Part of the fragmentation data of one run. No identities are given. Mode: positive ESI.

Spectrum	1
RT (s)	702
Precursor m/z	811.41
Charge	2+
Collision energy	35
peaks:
666.20/119
680.35/640
722.76/147
723.67/59
736.74/1000
737.49/301
788.31/185
789.12/77
793.56/82
1066.53/72
1164.54/96
1165.56/152
1166.58/57
1222.62/72
$$$$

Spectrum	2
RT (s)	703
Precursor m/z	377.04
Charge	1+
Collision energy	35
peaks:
308.11/400
309.05/1000
$$$$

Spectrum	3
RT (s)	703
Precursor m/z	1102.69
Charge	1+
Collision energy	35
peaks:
339.11/68
485.33/199
486.29/196
647.30/192
648.36/268
665.37/756
666.33/1000
746.14/97
892.49/81
893.47/81
971.28/65
1044.46/232
1084.10/118
1084.75/359
$$$$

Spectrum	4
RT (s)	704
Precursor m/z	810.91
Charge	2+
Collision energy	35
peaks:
666.03/186
679.92/460
680.55/407
722.62/173
727.81/71
736.36/1000
737.02/947
788.17/342
793.10/143
994.52/72
1065.55/131
1164.56/278
1165.53/156
1221.63/104
$$$$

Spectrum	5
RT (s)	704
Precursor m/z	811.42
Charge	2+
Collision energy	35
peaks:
666.25/176
680.40/625
722.99/129
728.02/52
736.53/359
737.17/1000
788.47/213
793.34/45
794.11/44
1065.59/71
1066.60/67
1164.57/66
1165.53/209
1222.57/75
$$$$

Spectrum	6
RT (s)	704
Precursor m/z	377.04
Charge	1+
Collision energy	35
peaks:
307.98/351
308.99/1000
$$$$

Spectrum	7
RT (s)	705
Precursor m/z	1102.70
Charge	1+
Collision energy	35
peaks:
339.30/45
485.44/193
486.34/167
608.36/90
647.34/206
648.33/309
665.28/698
666.25/1000
892.33/176
893.39/92
971.49/91
1044.54/262
1074.22/50
1084.70/422
$$$$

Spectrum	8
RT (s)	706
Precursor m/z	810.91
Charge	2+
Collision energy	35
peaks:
666.09/264
679.84/520
680.53/518
722.60/346
736.31/1000
737.00/946
787.85/215
788.58/227
793.27/121
801.75/103
1065.56/124
1164.46/259
1165.52/169
1221.63/104
$$$$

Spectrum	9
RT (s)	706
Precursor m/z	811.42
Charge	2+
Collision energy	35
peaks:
665.90/83
666.55/76
680.12/444
680.99/102
722.74/102
736.65/1000
737.46/227
788.27/183
801.68/54
1065.47/56
1066.48/60
1164.57/140
1165.58/146
1222.57/59
$$$$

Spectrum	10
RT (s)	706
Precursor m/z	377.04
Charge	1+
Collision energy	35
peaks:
307.97/308
308.98/1000
$$$$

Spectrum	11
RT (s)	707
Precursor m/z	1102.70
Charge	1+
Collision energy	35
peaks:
339.15/100
485.27/183
486.37/181
607.36/127
633.34/77
647.24/266
648.43/290
665.25/870
666.40/1000
893.42/108
971.49/117
1044.48/201
1083.98/150
1084.64/336
$$$$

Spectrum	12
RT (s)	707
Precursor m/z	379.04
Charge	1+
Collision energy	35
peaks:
310.00/299
310.99/1000
$$$$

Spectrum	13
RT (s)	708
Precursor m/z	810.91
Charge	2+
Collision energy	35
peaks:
665.80/97
666.48/105
679.88/467
680.49/313
722.46/121
723.17/82
736.34/1000
737.05/710
788.17/244
793.29/114
1065.49/107
1164.56/244
1165.56/156
1221.66/110
$$$$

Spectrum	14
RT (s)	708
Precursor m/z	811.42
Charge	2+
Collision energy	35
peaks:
666.15/138
680.28/472
681.02/114
722.76/115
736.74/1000
737.52/194
788.32/197
789.00/63
793.66/96
801.89/65
1164.57/118
1165.57/139
1221.53/63
1222.60/70
$$$$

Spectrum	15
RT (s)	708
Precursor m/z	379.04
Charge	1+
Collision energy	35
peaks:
310.09/377
311.05/1000
$$$$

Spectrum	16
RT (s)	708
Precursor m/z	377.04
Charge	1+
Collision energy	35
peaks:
308.02/311
308.98/1000
$$$$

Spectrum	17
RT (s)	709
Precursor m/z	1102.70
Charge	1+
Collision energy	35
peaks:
372.51/65
485.23/159
486.27/174
487.32/118
608.43/110
647.34/256
648.33/299
665.29/771
666.33/1000
892.37/94
893.37/84
989.36/66
1044.50/283
1084.66/324
$$$$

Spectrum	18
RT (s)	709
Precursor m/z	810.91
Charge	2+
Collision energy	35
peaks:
665.81/76
666.55/46
679.89/298
680.51/206
722.66/146
736.59/1000
737.39/123
788.15/184
793.43/66
1065.46/68
1066.50/49
1164.55/161
1165.59/91
1221.53/54
$$$$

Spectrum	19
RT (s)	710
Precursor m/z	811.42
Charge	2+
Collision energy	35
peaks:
666.28/157
680.21/491
680.97/134
722.78/127
736.76/1000
737.50/354
788.37/191
789.22/61
793.65/126
1065.57/60
1066.50/63
1164.58/105
1165.54/175
1222.58/63
$$$$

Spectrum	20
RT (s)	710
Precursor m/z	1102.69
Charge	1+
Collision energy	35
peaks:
485.27/207
486.31/219
607.17/127
608.30/77
647.26/203
648.44/210
665.25/876
666.40/1000
892.49/85
893.30/101
971.43/78
989.50/75
1044.39/251
1084.61/380
$$$$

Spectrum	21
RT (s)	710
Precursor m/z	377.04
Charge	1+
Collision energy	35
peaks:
307.99/315
309.01/1000
$$$$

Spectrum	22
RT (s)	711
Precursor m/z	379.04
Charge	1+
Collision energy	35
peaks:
309.95/326
310.98/1000
$$$$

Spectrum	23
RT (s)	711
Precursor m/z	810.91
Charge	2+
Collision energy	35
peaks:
666.11/133
680.10/450
680.93/42
722.41/59
723.05/55
736.56/1000
737.41/108
788.21/165
793.22/82
1065.45/58
1066.51/44
1164.57/166
1165.49/78
1221.58/57
$$$$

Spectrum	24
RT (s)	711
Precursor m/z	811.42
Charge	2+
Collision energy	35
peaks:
666.26/83
679.96/138
680.58/366
722.79/90
728.60/35
736.92/1000
788.31/106
789.01/90
793.74/58
1066.48/58
1164.60/71
1165.55/159
1166.54/44
1222.62/69
$$$$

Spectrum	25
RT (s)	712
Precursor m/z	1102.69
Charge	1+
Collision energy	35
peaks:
485.26/144
486.33/237
607.32/83
608.25/83
647.21/208
648.32/339
665.25/794
666.36/1000
891.79/65
892.68/96
893.50/98
989.67/99
1044.47/239
1084.74/407
$$$$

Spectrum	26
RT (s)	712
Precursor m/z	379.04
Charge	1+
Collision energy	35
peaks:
309.97/335
310.95/1000
$$$$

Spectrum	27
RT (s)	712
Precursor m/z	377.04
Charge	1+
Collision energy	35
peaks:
307.99/305
308.99/1000
$$$$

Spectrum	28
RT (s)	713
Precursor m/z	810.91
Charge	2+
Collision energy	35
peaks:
666.12/139
680.09/422
681.15/41
722.59/118
736.59/1000
737.45/92
788.19/169
793.17/90
994.42/49
1065.46/95
1164.62/150
1165.58/90
1221.60/62
1222.63/41
$$$$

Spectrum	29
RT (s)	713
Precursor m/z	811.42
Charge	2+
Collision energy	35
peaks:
666.29/158
680.24/562
681.03/123
723.20/87
728.55/64
736.73/1000
737.52/401
788.50/258
793.76/166
801.98/62
1066.55/61
1164.59/99
1165.59/176
1222.61/78
$$$$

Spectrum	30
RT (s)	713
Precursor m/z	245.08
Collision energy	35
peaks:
113.01/1000
$$$$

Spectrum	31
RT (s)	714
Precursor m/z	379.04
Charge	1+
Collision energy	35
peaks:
310.02/285
311.03/1000
$$$$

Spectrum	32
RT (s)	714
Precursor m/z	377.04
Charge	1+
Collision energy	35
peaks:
307.97/331
309.00/1000
$$$$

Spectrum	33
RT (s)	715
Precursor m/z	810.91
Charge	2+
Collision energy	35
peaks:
666.15/127
679.81/327
680.45/287
722.42/92
723.18/54
736.62/1000
737.47/99
787.81/126
788.60/79
793.08/77
1065.46/91
1164.55/186
1165.59/125
1221.57/79
$$$$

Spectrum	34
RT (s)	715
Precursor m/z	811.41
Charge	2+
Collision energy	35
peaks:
666.21/127
680.14/465
680.94/119
722.74/118
736.65/1000
737.47/202
788.16/159
788.99/66
793.70/84
801.96/72
1065.45/71
1164.59/140
1165.57/116
1221.56/54
$$$$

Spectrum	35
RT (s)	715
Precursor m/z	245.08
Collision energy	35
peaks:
112.99/1000
$$$$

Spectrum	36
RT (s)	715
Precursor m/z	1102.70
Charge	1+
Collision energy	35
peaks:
485.36/250
486.38/149
607.31/78
647.30/360
648.31/370
665.33/1000
666.37/950
891.56/80
892.41/103
989.47/79
1043.60/96
1044.42/256
1083.95/170
1084.76/387
$$$$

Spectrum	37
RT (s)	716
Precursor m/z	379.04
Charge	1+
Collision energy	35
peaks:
310.14/418
311.01/1000
$$$$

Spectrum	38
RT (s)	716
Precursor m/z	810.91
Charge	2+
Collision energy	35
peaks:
666.13/200
679.80/523
680.52/551
722.40/121
723.18/143
727.78/131
736.34/1000
737.05/939
788.13/331
793.24/123
1065.51/143
1164.58/338
1165.56/184
1221.55/140
$$$$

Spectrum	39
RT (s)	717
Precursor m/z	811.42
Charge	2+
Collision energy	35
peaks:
666.53/91
680.17/519
681.01/89
722.38/60
723.07/125
736.68/1000
737.43/215
788.30/228
793.15/64
794.05/74
1066.48/63
1164.47/151
1165.55/146
1222.56/63
$$$$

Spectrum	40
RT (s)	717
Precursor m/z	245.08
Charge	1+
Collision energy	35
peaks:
113.04/1000
$$$$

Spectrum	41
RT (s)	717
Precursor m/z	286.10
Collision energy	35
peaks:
86.20/271
110.97/481
124.11/1000
143.23/301
173.43/189
189.19/201
190.16/234
224.31/409
226.12/192
228.80/205
241.68/272
244.28/244
268.09/370
269.16/542
$$$$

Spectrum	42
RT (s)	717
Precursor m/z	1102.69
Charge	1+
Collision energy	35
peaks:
485.30/191
486.30/171
607.29/92
647.34/246
648.30/221
665.27/1000
666.32/771
892.42/108
893.49/88
971.48/98
1043.92/119
1044.52/158
1083.82/168
1084.63/375
$$$$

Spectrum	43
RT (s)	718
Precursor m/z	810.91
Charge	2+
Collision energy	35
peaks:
666.12/190
679.87/309
680.58/420
722.67/151
736.31/1000
736.99/948
788.12/342
793.18/121
801.50/96
1065.46/106
1164.54/281
1165.52/169
1221.54/156
1222.50/94
$$$$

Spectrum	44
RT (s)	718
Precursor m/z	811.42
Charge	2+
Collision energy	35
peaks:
666.13/112
679.83/191
680.50/349
722.76/112
736.75/1000
737.51/208
788.68/168
794.01/75
802.05/72
1065.44/63
1066.44/63
1164.48/125
1165.50/147
1222.63/58
$$$$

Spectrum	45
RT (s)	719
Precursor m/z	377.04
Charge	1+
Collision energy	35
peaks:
308.04/359
308.98/1000
$$$$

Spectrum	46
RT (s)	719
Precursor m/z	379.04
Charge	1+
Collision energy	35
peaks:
310.00/303
311.08/1000
$$$$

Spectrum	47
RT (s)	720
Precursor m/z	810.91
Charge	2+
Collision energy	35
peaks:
666.16/113
680.08/468
722.61/113
727.70/39
736.60/1000
737.46/76
788.09/168
793.18/64
1065.48/63
1066.49/36
1164.56/182
1165.59/77
1221.59/60
1222.63/38
$$$$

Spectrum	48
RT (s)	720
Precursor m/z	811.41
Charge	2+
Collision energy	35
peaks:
666.10/122
679.83/205
680.53/356
723.18/65
736.66/1000
737.57/224
787.88/68
788.53/153
794.02/60
801.87/60
1065.47/64
1164.51/120
1165.56/118
1222.58/61
$$$$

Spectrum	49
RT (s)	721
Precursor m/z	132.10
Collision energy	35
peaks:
86.04/1000
$$$$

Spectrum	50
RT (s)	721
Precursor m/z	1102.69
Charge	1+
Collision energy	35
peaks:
485.29/227
486.33/249
504.20/81
607.32/76
608.37/139
647.27/277
648.35/366
665.27/981
666.35/1000
892.44/181
893.50/129
1043.87/163
1044.57/364
1084.64/487
$$$$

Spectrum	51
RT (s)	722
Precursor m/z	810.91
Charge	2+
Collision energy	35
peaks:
665.87/74
666.71/57
679.78/281
680.48/274
722.41/77
736.59/1000
737.42/100
787.91/120
788.59/87
793.18/83
1065.55/76
1164.54/182
1165.52/101
1221.54/81
$$$$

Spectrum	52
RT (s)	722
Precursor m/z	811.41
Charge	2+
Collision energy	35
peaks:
665.86/79
666.58/93
680.16/539
681.11/96
723.06/173
736.70/1000
737.50/277
788.23/181
789.05/65
793.55/108
801.74/60
1164.57/120
1165.54/180
1222.57/80
$$$$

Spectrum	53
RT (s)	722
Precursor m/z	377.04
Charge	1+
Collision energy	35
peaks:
307.99/305
308.96/1000
$$$$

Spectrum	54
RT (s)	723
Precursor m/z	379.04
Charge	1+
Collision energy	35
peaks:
310.03/316
311.04/1000
$$$$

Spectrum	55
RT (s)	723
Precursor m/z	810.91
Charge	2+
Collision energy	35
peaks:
665.77/108
666.61/130
680.05/857
680.95/134
722.65/252
727.71/95
736.39/1000
737.01/795
788.12/322
793.17/121
801.75/91
1164.53/314
1165.61/181
1221.55/92
$$$$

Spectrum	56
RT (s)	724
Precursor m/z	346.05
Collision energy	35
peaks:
152.03/1000
$$$$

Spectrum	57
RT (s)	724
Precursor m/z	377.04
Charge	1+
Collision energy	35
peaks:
307.99/336
309.00/1000
$$$$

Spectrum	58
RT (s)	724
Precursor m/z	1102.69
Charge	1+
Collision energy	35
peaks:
485.27/178
486.31/201
607.43/94
608.31/104
647.27/222
648.34/368
665.30/764
666.28/1000
746.34/90
892.45/159
893.28/117
1043.82/121
1044.58/218
1084.49/588
$$$$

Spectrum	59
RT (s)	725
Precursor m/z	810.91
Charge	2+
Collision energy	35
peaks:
666.22/195
680.09/800
681.03/96
722.62/219
736.37/1000
737.02/869
788.13/321
793.20/110
994.45/92
1065.47/112
1164.57/275
1165.53/159
1221.67/139
1222.61/88
$$$$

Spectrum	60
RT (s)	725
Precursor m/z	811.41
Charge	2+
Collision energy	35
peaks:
666.62/101
680.20/487
680.96/118
723.14/130
736.69/1000
737.49/297
788.60/188
794.04/71
801.79/66
1065.52/63
1066.54/56
1164.54/125
1165.58/145
1222.56/67
$$$$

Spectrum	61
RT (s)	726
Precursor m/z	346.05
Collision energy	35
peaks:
152.07/1000
$$$$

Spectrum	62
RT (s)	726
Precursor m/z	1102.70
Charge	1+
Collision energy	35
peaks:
485.26/191
486.20/238
607.37/72
608.34/59
647.31/257
648.30/293
665.29/774
666.34/1000
892.36/104
893.49/63
989.58/68
1043.92/86
1044.58/245
1084.66/365
$$$$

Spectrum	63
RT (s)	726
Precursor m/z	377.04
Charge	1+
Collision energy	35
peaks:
308.06/362
308.99/1000
$$$$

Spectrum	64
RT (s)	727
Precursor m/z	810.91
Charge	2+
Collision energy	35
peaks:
666.10/204
680.10/740
681.03/92
722.61/205
727.76/100
736.36/1000
737.05/790
788.10/252
793.21/109
1065.58/113
1164.55/245
1165.52/129
1221.60/123
1222.62/74
$$$$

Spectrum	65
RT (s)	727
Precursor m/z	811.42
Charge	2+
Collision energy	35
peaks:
666.20/123
679.87/158
680.50/371
722.89/151
736.72/1000
737.52/187
788.30/164
793.91/54
802.18/68
1066.53/63
1164.55/115
1165.64/141
1221.63/55
1222.58/66
$$$$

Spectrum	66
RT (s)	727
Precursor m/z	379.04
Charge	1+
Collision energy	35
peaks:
309.99/336
311.00/1000
$$$$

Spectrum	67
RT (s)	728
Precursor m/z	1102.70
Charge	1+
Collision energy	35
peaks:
339.15/67
485.35/167
486.22/165
487.32/52
607.38/68
608.29/67
647.49/232
648.30/258
665.34/855
666.39/1000
746.48/64
892.37/169
1044.58/262
1084.53/441
$$$$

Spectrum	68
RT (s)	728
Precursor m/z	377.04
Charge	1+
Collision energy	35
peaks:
195.10/34
308.01/312
309.01/1000
$$$$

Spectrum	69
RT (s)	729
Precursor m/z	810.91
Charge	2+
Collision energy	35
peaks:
666.07/109
680.07/475
680.95/61
722.67/101
736.58/1000
737.44/96
788.11/138
793.08/39
801.80/41
1065.43/64
1164.57/180
1165.59/83
1221.56/77
1222.59/41
$$$$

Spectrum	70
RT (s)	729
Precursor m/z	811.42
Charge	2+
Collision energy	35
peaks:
666.21/117
680.23/458
681.04/94
722.70/103
728.14/50
736.72/1000
737.50/212
788.29/175
793.27/53
1065.51/59
1066.49/53
1164.52/82
1165.55/138
1222.62/67
$$$$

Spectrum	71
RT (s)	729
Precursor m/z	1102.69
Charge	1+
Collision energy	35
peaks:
339.04/87
485.26/166
486.31/281
487.24/96
608.43/80
647.23/231
648.37/301
665.33/908
666.31/1000
892.21/138
893.29/93
1044.32/341
1074.40/79
1084.60/516
$$$$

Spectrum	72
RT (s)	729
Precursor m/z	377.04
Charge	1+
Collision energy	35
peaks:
195.20/77
196.09/38
308.01/348
308.99/1000
341.19/37
358.20/43
359.23/54
$$$$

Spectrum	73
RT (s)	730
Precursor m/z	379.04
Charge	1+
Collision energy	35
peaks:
310.01/303
311.00/1000
$$$$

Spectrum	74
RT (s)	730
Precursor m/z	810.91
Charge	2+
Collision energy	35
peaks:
666.13/152
680.06/574
681.10/74
722.42/104
723.07/75
727.93/60
736.56/1000
737.43/127
788.08/196
793.05/98
1065.41/79
1164.53/192
1165.61/116
1221.53/86
$$$$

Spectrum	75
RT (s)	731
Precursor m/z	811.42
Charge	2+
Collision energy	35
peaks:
666.49/119
680.22/526
681.09/107
722.73/114
736.70/1000
737.51/311
788.32/152
789.01/69
793.65/89
802.13/60
1066.56/51
1164.53/146
1165.57/151
1221.56/56
$$$$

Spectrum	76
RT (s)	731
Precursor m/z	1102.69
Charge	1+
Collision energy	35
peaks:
485.37/204
486.50/197
608.34/123
647.35/222
648.34/319
665.35/816
666.42/1000
892.43/117
893.37/117
971.49/107
989.61/124
1043.71/88
1044.53/291
1084.65/429
$$$$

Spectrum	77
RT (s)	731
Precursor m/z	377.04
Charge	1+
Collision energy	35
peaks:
195.16/107
196.14/50
307.99/296
308.98/1000
358.18/39
359.25/86
$$$$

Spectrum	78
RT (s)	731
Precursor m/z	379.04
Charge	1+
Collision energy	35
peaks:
310.05/279
311.04/1000
$$$$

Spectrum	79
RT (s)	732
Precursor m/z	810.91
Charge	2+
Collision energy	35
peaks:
666.01/115
680.07/507
722.31/59
723.10/84
727.69/50
736.60/1000
737.43/142
788.06/195
793.27/76
1065.41/62
1164.54/172
1165.54/97
1221.55/71
1222.58/60
$$$$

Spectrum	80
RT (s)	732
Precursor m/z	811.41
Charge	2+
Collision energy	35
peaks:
666.17/166
680.17/601
681.07/95
722.76/161
736.33/407
737.02/1000
788.17/220
789.13/75
801.75/85
1065.48/81
1066.52/75
1164.51/139
1165.62/161
1222.72/74
$$$$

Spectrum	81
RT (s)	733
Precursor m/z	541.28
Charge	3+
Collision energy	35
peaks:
491.60/163
497.82/36
509.88/83
525.93/32
680.25/60
736.41/157
737.06/1000
$$$$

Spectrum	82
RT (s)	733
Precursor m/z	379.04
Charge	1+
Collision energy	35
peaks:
309.99/305
310.98/1000
$$$$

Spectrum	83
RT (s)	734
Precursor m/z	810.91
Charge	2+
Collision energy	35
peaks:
665.78/114
666.49/137
680.03/737
680.89/80
722.65/162
736.36/1000
737.05/769
788.16/289
793.64/149
994.48/75
1065.51/128
1164.59/294
1165.63/185
1221.61/79
$$$$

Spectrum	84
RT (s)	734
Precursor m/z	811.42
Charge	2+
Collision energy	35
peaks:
666.13/158
680.16/722
681.05/112
723.07/173
736.34/554
737.07/1000
788.24/236
793.21/82
801.76/86
1065.39/74
1066.57/84
1164.59/192
1165.58/153
1221.57/80
$$$$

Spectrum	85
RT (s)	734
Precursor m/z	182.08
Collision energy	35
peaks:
136.08/268
165.02/1000
$$$$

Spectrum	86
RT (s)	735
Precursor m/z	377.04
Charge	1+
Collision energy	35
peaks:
195.11/33
308.05/411
308.99/1000
359.17/34
$$$$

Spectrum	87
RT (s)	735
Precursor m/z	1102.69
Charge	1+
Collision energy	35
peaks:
339.41/88
485.29/238
486.23/248
607.28/74
647.24/306
648.37/221
665.29/1000
666.35/999
892.28/135
971.50/92
1044.44/311
1074.53/92
1083.57/151
1084.65/425
$$$$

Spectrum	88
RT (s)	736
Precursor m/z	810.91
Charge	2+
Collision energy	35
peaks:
666.12/131
679.83/281
680.45/315
722.66/141
736.58/1000
737.47/109
787.89/102
788.64/110
793.15/91
1065.50/57
1164.57/178
1165.58/106
1221.54/86
1222.71/69
$$$$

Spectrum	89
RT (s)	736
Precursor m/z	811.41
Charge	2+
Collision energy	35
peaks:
666.17/127
680.20/555
681.05/165
722.78/93
736.46/434
737.09/1000
737.96/87
788.28/134
788.99/86
793.55/164
1164.54/115
1165.50/163
1166.65/73
1222.60/104
$$$$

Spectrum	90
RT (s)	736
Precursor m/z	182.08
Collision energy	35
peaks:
136.11/270
165.03/1000
$$$$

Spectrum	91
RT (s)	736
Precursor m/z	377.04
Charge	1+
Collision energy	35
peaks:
308.15/431
309.00/1000
$$$$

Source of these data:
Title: Comparison of leaf metabolites among spinach varieties 2
